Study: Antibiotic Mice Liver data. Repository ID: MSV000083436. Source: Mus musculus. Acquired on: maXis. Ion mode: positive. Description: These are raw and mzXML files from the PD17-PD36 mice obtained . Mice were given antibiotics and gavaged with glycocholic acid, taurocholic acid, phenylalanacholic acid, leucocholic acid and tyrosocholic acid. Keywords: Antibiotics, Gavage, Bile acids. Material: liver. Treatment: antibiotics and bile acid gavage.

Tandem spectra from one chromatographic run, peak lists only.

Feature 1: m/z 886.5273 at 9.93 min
883.4785 = 9.2 / 603.5371 = 17.5 / 307.9805 = 13.3 / 306.9840 = 13.1 / 305.9800 = 78.2 / 285.0000 = 10.3 / 283.9971 = 100.0 / 268.0039 = 56.9 / 265.9951 = 11.5 / 184.0719 = 26.5

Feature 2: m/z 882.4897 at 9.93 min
882.4938 = 13.1 / 551.5044 = 11.7 / 322.0127 = 16.9 / 306.9869 = 28.5 / 305.9803 = 97.4 / 284.9974 = 21.8 / 283.9981 = 100.0 / 281.9797 = 17.2 / 269.0037 = 10.5 / 268.0013 = 53.4

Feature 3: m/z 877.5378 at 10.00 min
577.5186 = 18.6 / 551.4965 = 8.1 / 323.0124 = 8.5 / 322.0160 = 28.4 / 305.9789 = 17.2 / 284.9978 = 17.9 / 283.9970 = 100.0 / 269.0058 = 11.9 / 268.0032 = 63.8 / 184.0747 = 10.5

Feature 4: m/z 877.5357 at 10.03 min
578.5345 = 10.6 / 578.2441 = 9.4 / 577.5217 = 31.5 / 325.0012 = 10.8 / 323.0192 = 10.0 / 322.0175 = 24.1 / 305.9800 = 9.8 / 284.9991 = 16.7 / 283.9987 = 100.0 / 268.0028 = 53.0

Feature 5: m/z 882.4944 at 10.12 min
882.4911 = 30.5 / 577.5052 = 12.0 / 551.5026 = 15.7 / 322.0230 = 12.3 / 306.9862 = 14.0 / 305.9777 = 100.0 / 283.9997 = 75.8 / 281.9781 = 11.7 / 268.9994 = 16.0 / 268.0035 = 28.1

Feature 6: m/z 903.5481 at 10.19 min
604.5397 = 11.5 / 603.5380 = 20.7 / 590.3005 = 10.5 / 506.3588 = 11.7 / 322.0131 = 32.2 / 305.9821 = 24.5 / 284.9982 = 20.5 / 283.9964 = 100.0 / 268.0017 = 63.5 / 184.0732 = 55.4

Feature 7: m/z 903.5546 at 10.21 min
734.5674 = 18.8 / 604.5512 = 11.7 / 604.5169 = 10.2 / 601.4990 = 8.1 / 322.0082 = 13.0 / 305.9782 = 8.0 / 284.9985 = 15.2 / 283.9991 = 100.0 / 268.0030 = 66.0 / 184.0727 = 20.2

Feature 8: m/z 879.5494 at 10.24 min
579.5304 = 10.1 / 577.5125 = 12.9 / 323.0149 = 7.7 / 322.0128 = 13.1 / 305.9799 = 30.1 / 286.0027 = 8.9 / 285.0003 = 14.8 / 283.9990 = 100.0 / 269.0036 = 13.0 / 268.0043 = 26.2

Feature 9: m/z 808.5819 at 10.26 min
808.5822 = 16.7 / 769.6884 = 4.8 / 749.5083 = 7.8 / 627.5280 = 4.5 / 626.5129 = 10.6 / 625.5201 = 8.6 / 603.5331 = 6.5 / 229.0083 = 4.8 / 184.0735 = 100.0 / 146.9806 = 34.7

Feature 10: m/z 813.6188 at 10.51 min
813.6188 = 13.4 / 811.6110 = 2.9 / 810.6196 = 5.2 / 795.6841 = 2.9 / 669.5261 = 2.9 / 341.3013 = 3.6 / 185.0754 = 3.3 / 184.0730 = 100.0

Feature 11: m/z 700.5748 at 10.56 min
521.5138 = 9.9 / 520.5134 = 11.5 / 504.5086 = 5.4 / 502.4937 = 8.9 / 283.2803 = 5.8 / 282.2801 = 18.5 / 265.2686 = 17.4 / 265.2345 = 5.6 / 264.2680 = 100.0 / 252.2687 = 6.1

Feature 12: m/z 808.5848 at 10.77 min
808.5959 = 20.8 / 750.5035 = 12.1 / 749.5134 = 20.2 / 627.5280 = 7.4 / 626.5162 = 7.4 / 625.5081 = 33.3 / 603.5314 = 6.2 / 184.0734 = 100.0 / 146.9813 = 48.7 / 86.0937 = 13.1

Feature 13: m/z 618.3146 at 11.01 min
539.9996 = 26.3 / 523.2192 = 28.7 / 521.2250 = 35.7 / 475.9789 = 27.9 / 437.1808 = 22.1 / 415.9776 = 21.5 / 335.0483 = 34.7 / 334.0811 = 16.3 / 333.0691 = 100.0 / 254.9147 = 17.3

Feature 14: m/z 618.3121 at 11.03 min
558.0114 = 14.9 / 539.9736 = 31.9 / 539.8618 = 14.7 / 523.2136 = 40.0 / 521.2245 = 62.0 / 475.9932 = 31.4 / 335.0664 = 39.8 / 333.0677 = 100.0 / 317.0506 = 20.4 / 315.0537 = 34.9

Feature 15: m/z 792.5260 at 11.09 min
616.5081 = 7.5 / 615.5059 = 9.2 / 277.2063 = 6.6 / 186.0784 = 10.9 / 185.0770 = 29.6 / 184.0734 = 100.0

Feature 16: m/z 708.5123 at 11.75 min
664.4493 = 20.6 / 663.4568 = 62.2 / 608.4004 = 31.5 / 607.3931 = 100.0 / 552.3304 = 25.3 / 551.3278 = 95.5 / 496.2877 = 14.6 / 496.2646 = 12.5 / 495.2675 = 61.7 / 439.2072 = 14.9

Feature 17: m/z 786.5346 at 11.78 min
664.4565 = 11.9 / 663.4537 = 22.2 / 608.3922 = 8.4 / 607.3883 = 25.1 / 552.3340 = 9.9 / 551.3265 = 11.1 / 185.0763 = 8.8 / 184.0741 = 100.0 / 125.0881 = 7.3 / 124.0861 = 75.2

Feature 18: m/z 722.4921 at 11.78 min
685.4324 = 42.7 / 664.4615 = 25.4 / 663.4581 = 48.2 / 609.3970 = 9.9 / 608.3958 = 34.3 / 607.3916 = 64.9 / 552.3315 = 35.7 / 551.3270 = 100.0 / 496.2699 = 17.2 / 495.2656 = 98.7

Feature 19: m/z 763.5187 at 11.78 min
760.5848 = 3.1 / 495.2721 = 3.8 / 185.0724 = 11.9 / 184.0727 = 100.0 / 184.0298 = 3.7 / 142.9440 = 3.1 / 101.0704 = 32.8 / 99.0888 = 5.1 / 98.0940 = 4.0

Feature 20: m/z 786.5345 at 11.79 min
664.4569 = 7.7 / 663.4527 = 13.4 / 608.3918 = 10.6 / 607.3875 = 23.8 / 552.3365 = 7.4 / 551.3280 = 19.9 / 495.2643 = 14.8 / 184.0736 = 63.9 / 125.0889 = 8.1 / 124.0867 = 100.0

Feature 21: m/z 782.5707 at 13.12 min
782.5674 = 21.4 / 723.5034 = 20.2 / 601.5145 = 6.7 / 599.4999 = 11.5 / 578.5182 = 4.1 / 184.0725 = 100.0 / 146.9803 = 31.4 / 146.9426 = 4.3 / 139.1535 = 4.1 / 107.9483 = 4.0
